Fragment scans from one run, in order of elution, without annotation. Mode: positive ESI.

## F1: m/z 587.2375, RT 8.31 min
107.972 : 8%
147.116 : 9%
228.954 : 8%
247.945 : 8%
250.181 : 8%
429.490 : 10%
469.221 : 8%
496.182 : 8%
543.240 : 12%
587.230 : 100%

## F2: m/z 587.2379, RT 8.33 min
135.009 : 74%
277.179 : 42%
406.882 : 53%
424.412 : 44%
483.213 : 97%
512.212 : 45%
527.197 : 94%
527.226 : 83%
538.202 : 52%
543.236 : 100%

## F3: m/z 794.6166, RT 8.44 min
184.074 : 100%
185.077 : 13%
279.226 : 12%
298.920 : 13%
311.164 : 13%
391.848 : 15%
410.312 : 13%
538.256 : 15%
609.850 : 14%
794.616 : 24%

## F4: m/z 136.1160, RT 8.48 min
91.051 : 11%
104.054 : 10%
106.068 : 37%
107.072 : 10%
120.081 : 56%
121.091 : 100%
122.093 : 25%
133.085 : 10%
134.098 : 18%
136.112 : 20%

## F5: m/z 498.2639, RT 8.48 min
219.053 : 28%
220.054 : 26%
266.115 : 49%
313.149 : 35%
341.181 : 68%
342.181 : 33%
347.141 : 69%
361.164 : 100%
370.156 : 26%
498.257 : 34%

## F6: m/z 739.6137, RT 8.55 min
373.921 : 10%
380.356 : 13%
381.298 : 100%
382.299 : 41%
383.298 : 18%
411.152 : 11%
490.785 : 9%
521.291 : 10%
540.800 : 9%
558.821 : 9%

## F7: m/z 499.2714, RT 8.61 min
131.090 : 18%
158.961 : 16%
226.951 : 40%
315.163 : 33%
333.240 : 26%
341.178 : 100%
342.182 : 44%
348.153 : 33%
361.661 : 28%
499.266 : 25%

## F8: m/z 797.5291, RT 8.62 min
125.000 : 38%
159.115 : 25%
184.076 : 100%
203.176 : 24%
267.213 : 24%
285.224 : 32%
333.244 : 86%
334.245 : 34%
359.254 : 28%
795.610 : 28%

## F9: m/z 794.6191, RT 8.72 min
184.076 : 100%
185.077 : 31%
280.888 : 19%
372.875 : 16%
479.035 : 16%
510.451 : 15%
591.758 : 18%
638.778 : 16%
732.529 : 15%
792.456 : 17%

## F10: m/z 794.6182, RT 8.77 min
184.077 : 100%
319.234 : 12%
330.851 : 12%
353.028 : 13%
375.377 : 15%
395.888 : 11%
480.875 : 13%
542.832 : 12%
630.786 : 13%
666.408 : 12%

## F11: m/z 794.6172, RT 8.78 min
184.073 : 100%
185.076 : 12%
200.955 : 12%
226.946 : 13%
307.015 : 14%
455.267 : 16%
459.136 : 13%
579.252 : 12%
652.212 : 18%
703.763 : 15%

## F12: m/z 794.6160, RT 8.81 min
184.075 : 100%
226.950 : 11%
234.994 : 9%
388.871 : 9%
398.879 : 9%
508.883 : 9%
611.792 : 10%
613.708 : 10%
681.078 : 10%
792.466 : 11%

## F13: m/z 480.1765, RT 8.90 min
217.099 : 20%
228.885 : 47%
230.883 : 16%
301.193 : 19%
303.195 : 16%
367.144 : 18%
439.141 : 100%
440.152 : 36%
441.142 : 54%
442.142 : 42%

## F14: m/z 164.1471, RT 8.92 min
107.083 : 18%
118.061 : 16%
119.067 : 18%
120.084 : 35%
121.084 : 17%
134.097 : 80%
135.106 : 100%
147.107 : 18%
148.116 : 32%
149.122 : 38%

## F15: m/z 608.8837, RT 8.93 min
107.970 : 20%
175.132 : 15%
200.953 : 100%
296.153 : 16%
297.130 : 18%
307.189 : 16%
317.895 : 16%
363.284 : 16%
505.361 : 15%
576.893 : 17%

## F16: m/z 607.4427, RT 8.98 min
105.070 : 51%
129.062 : 21%
161.095 : 21%
161.132 : 25%
173.133 : 39%
200.954 : 100%
207.137 : 21%
270.977 : 21%
299.229 : 24%
333.241 : 31%

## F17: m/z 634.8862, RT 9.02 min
158.961 : 15%
226.951 : 47%
228.990 : 14%
233.207 : 20%
294.946 : 14%
362.923 : 32%
363.925 : 16%
430.910 : 31%
631.340 : 16%
633.150 : 100%

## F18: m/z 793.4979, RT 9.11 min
184.075 : 100%
226.959 : 13%
464.877 : 13%
494.300 : 12%
508.866 : 11%
517.279 : 24%
518.271 : 10%
668.419 : 13%
787.786 : 11%
791.474 : 15%

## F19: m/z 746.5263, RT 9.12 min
158.962 : 100%
181.159 : 44%
216.935 : 41%
217.939 : 41%
270.981 : 60%
336.928 : 72%
404.921 : 49%
411.923 : 41%
430.911 : 47%
594.817 : 53%

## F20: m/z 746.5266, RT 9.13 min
184.078 : 20%
185.077 : 11%
200.953 : 17%
226.952 : 20%
270.976 : 19%
336.932 : 19%
356.902 : 11%
475.128 : 10%
546.842 : 12%
746.520 : 100%

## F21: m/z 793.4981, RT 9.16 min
125.000 : 21%
169.106 : 20%
184.075 : 95%
185.076 : 38%
226.950 : 23%
315.010 : 17%
359.260 : 15%
375.238 : 18%
519.130 : 15%
793.492 : 100%

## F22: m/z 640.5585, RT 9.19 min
153.000 : 13%
177.168 : 11%
195.170 : 11%
297.209 : 27%
299.230 : 13%
385.172 : 11%
422.827 : 11%
518.491 : 14%
519.501 : 12%
640.551 : 100%

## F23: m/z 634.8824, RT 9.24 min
135.007 : 17%
219.139 : 15%
226.952 : 100%
227.955 : 16%
230.927 : 20%
326.921 : 17%
363.875 : 15%
413.256 : 18%
513.373 : 18%
595.112 : 16%

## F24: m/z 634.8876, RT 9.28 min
158.965 : 15%
162.944 : 14%
163.942 : 16%
226.953 : 100%
227.961 : 14%
294.861 : 14%
294.945 : 38%
362.935 : 19%
371.942 : 14%
523.775 : 16%

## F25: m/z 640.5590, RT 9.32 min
104.085 : 10%
146.959 : 9%
226.950 : 9%
267.284 : 9%
297.206 : 14%
298.208 : 9%
349.169 : 9%
458.846 : 9%
638.447 : 11%
640.550 : 100%

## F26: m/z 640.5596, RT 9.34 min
144.106 : 17%
195.171 : 24%
267.159 : 15%
291.170 : 17%
297.201 : 43%
298.208 : 30%
299.212 : 26%
335.184 : 16%
501.797 : 15%
640.553 : 100%

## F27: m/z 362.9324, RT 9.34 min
90.979 : 50%
158.967 : 81%
176.139 : 50%
209.050 : 41%
226.952 : 53%
226.991 : 38%
228.951 : 39%
230.060 : 100%
318.030 : 57%
361.241 : 61%

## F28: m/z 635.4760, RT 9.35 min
158.964 : 24%
161.131 : 20%
175.119 : 22%
175.142 : 18%
226.952 : 100%
231.172 : 19%
293.201 : 20%
362.234 : 20%
380.278 : 18%
412.965 : 20%

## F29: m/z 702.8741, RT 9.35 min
200.952 : 15%
226.952 : 100%
239.975 : 13%
280.888 : 16%
341.179 : 13%
362.928 : 43%
377.265 : 13%
404.908 : 15%
516.083 : 15%
546.316 : 14%

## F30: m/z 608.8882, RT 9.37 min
107.093 : 15%
132.991 : 13%
158.968 : 10%
179.065 : 10%
200.953 : 100%
226.952 : 19%
249.917 : 13%
320.858 : 15%
544.192 : 15%
585.414 : 10%

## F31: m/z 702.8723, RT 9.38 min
140.961 : 14%
158.965 : 14%
226.954 : 100%
294.937 : 17%
294.961 : 10%
362.925 : 31%
391.285 : 12%
430.896 : 14%
484.903 : 10%
700.979 : 10%

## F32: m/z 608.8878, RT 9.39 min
135.003 : 16%
150.134 : 12%
200.953 : 100%
217.079 : 15%
226.955 : 26%
265.965 : 15%
270.979 : 32%
300.022 : 13%
437.201 : 15%
540.851 : 16%

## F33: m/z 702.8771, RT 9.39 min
158.964 : 22%
226.952 : 100%
294.944 : 37%
316.191 : 15%
362.930 : 22%
428.032 : 20%
436.855 : 15%
495.868 : 15%
507.386 : 17%
563.743 : 20%

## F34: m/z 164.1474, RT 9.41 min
107.070 : 15%
120.082 : 40%
121.088 : 17%
134.098 : 100%
135.105 : 56%
135.139 : 12%
136.109 : 11%
148.111 : 33%
149.123 : 27%
164.144 : 17%

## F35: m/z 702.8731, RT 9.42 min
107.087 : 17%
158.964 : 31%
226.953 : 100%
294.937 : 16%
310.926 : 16%
361.125 : 22%
362.926 : 47%
381.198 : 16%
430.917 : 22%
443.351 : 17%

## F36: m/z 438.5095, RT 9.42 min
148.983 : 10%
152.993 : 18%
186.218 : 14%
206.997 : 7%
240.919 : 10%
260.863 : 11%
301.198 : 9%
311.150 : 10%
379.188 : 7%
438.503 : 100%

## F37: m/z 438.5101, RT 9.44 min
193.911 : 52%
216.923 : 60%
226.946 : 60%
251.126 : 100%
301.201 : 83%
305.183 : 27%
422.110 : 62%
435.245 : 30%

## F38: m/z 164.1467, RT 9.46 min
119.070 : 12%
120.083 : 25%
121.087 : 16%
134.099 : 29%
135.106 : 100%
136.106 : 35%
146.084 : 12%
148.112 : 31%
149.121 : 34%
164.144 : 18%

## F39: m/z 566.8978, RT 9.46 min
127.136 : 13%
158.965 : 28%
226.952 : 100%
253.893 : 14%
294.948 : 16%
299.301 : 12%
310.306 : 14%
319.227 : 14%
529.766 : 16%
565.334 : 12%

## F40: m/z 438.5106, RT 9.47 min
142.941 : 86%
165.057 : 75%
168.938 : 78%
170.969 : 81%
223.110 : 98%
242.277 : 81%
270.310 : 73%
301.208 : 73%
357.168 : 80%
379.258 : 100%

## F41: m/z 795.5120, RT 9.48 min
158.967 : 15%
184.075 : 100%
185.073 : 26%
226.952 : 14%
310.933 : 14%
517.299 : 18%
519.298 : 21%
520.295 : 19%
692.794 : 14%
792.596 : 20%

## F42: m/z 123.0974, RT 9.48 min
92.049 : 27%
103.052 : 17%
105.043 : 16%
106.067 : 100%
106.092 : 5%
107.073 : 37%
118.066 : 14%
120.085 : 17%
121.108 : 13%

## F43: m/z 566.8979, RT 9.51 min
90.977 : 21%
123.045 : 23%
158.966 : 74%
226.952 : 100%
256.883 : 20%
282.279 : 19%
300.302 : 20%
309.136 : 21%
310.313 : 22%
564.377 : 15%

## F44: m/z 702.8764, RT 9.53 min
226.953 : 100%
227.944 : 16%
247.159 : 15%
294.857 : 15%
294.940 : 23%
362.937 : 49%
363.941 : 25%
372.876 : 21%
446.900 : 16%
680.846 : 16%

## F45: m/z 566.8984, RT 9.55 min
158.965 : 55%
173.081 : 22%
200.953 : 17%
226.953 : 100%
228.966 : 18%
277.918 : 18%
282.277 : 17%
294.939 : 17%
298.020 : 20%
462.833 : 17%

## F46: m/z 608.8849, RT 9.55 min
164.069 : 14%
187.094 : 13%
200.952 : 100%
226.950 : 21%
269.970 : 12%
320.869 : 14%
327.912 : 16%
336.837 : 12%
378.902 : 12%
606.367 : 12%

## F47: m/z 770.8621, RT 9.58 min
135.003 : 15%
184.078 : 25%
226.952 : 100%
311.147 : 15%
362.935 : 24%
413.278 : 18%
430.914 : 24%
477.878 : 16%
498.886 : 15%
767.557 : 16%

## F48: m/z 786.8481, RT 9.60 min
158.967 : 32%
184.073 : 67%
226.956 : 100%
243.943 : 24%
301.222 : 24%
310.926 : 35%
378.913 : 25%
506.851 : 24%
582.864 : 26%
608.803 : 30%

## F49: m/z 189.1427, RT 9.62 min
108.094 : 13%
117.069 : 8%
119.069 : 9%
134.099 : 100%
146.089 : 9%
149.120 : 24%
150.131 : 11%
160.084 : 11%
160.109 : 13%
174.116 : 10%

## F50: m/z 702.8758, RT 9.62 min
144.989 : 18%
218.197 : 15%
226.952 : 100%
274.923 : 16%
294.938 : 26%
310.936 : 15%
320.872 : 16%
362.928 : 53%
434.897 : 16%
570.800 : 16%

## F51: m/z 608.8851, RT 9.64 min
135.003 : 13%
140.963 : 7%
150.976 : 7%
158.961 : 8%
197.973 : 6%
200.954 : 100%
226.949 : 12%
249.115 : 7%
270.978 : 20%
336.933 : 16%

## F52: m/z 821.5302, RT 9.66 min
158.966 : 78%
200.953 : 100%
226.952 : 63%
245.946 : 41%
335.264 : 59%
519.305 : 52%
528.764 : 48%
592.779 : 47%
598.807 : 42%
762.530 : 45%

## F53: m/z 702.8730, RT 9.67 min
150.129 : 9%
158.961 : 10%
226.892 : 12%
226.952 : 100%
227.012 : 12%
294.940 : 14%
352.180 : 9%
362.923 : 24%
430.919 : 8%
643.500 : 8%

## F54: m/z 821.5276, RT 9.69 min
146.981 : 14%
158.967 : 15%
226.951 : 19%
330.939 : 15%
411.883 : 18%
416.861 : 15%
519.287 : 18%
560.808 : 18%
682.404 : 16%
821.521 : 100%

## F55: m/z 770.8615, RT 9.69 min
136.006 : 15%
184.072 : 22%
226.952 : 100%
282.897 : 14%
294.941 : 16%
362.928 : 26%
419.185 : 13%
430.919 : 22%
433.919 : 14%
769.129 : 13%

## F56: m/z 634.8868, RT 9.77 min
120.964 : 13%
150.971 : 11%
158.965 : 36%
200.952 : 23%
226.953 : 100%
227.958 : 12%
255.125 : 13%
263.121 : 12%
362.928 : 22%
414.824 : 13%

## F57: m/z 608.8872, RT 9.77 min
132.991 : 15%
135.001 : 19%
200.954 : 100%
201.961 : 14%
247.134 : 13%
253.098 : 13%
270.982 : 31%
294.945 : 15%
336.924 : 27%
576.415 : 14%

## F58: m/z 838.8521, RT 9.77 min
184.076 : 38%
226.952 : 52%
362.929 : 82%
363.937 : 18%
365.054 : 19%
365.891 : 23%
430.913 : 100%
498.906 : 35%
566.880 : 20%
774.526 : 45%

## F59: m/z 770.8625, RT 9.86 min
158.971 : 21%
184.073 : 35%
226.952 : 88%
239.128 : 27%
244.930 : 26%
294.943 : 33%
362.925 : 100%
364.939 : 36%
430.919 : 35%
491.257 : 22%

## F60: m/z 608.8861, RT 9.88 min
158.023 : 10%
200.953 : 100%
226.949 : 20%
226.983 : 9%
268.942 : 11%
270.982 : 20%
280.169 : 10%
336.929 : 15%
474.846 : 9%
538.276 : 9%

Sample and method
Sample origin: Acropora yongei
Acquired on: maXis
Material: coral tissue extract
Extract: 70% methanol
Method: C18 UPLC, positive ESI, maXis Q-TOF
Project: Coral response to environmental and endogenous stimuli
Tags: coral, bleaching, growth, ontogeny
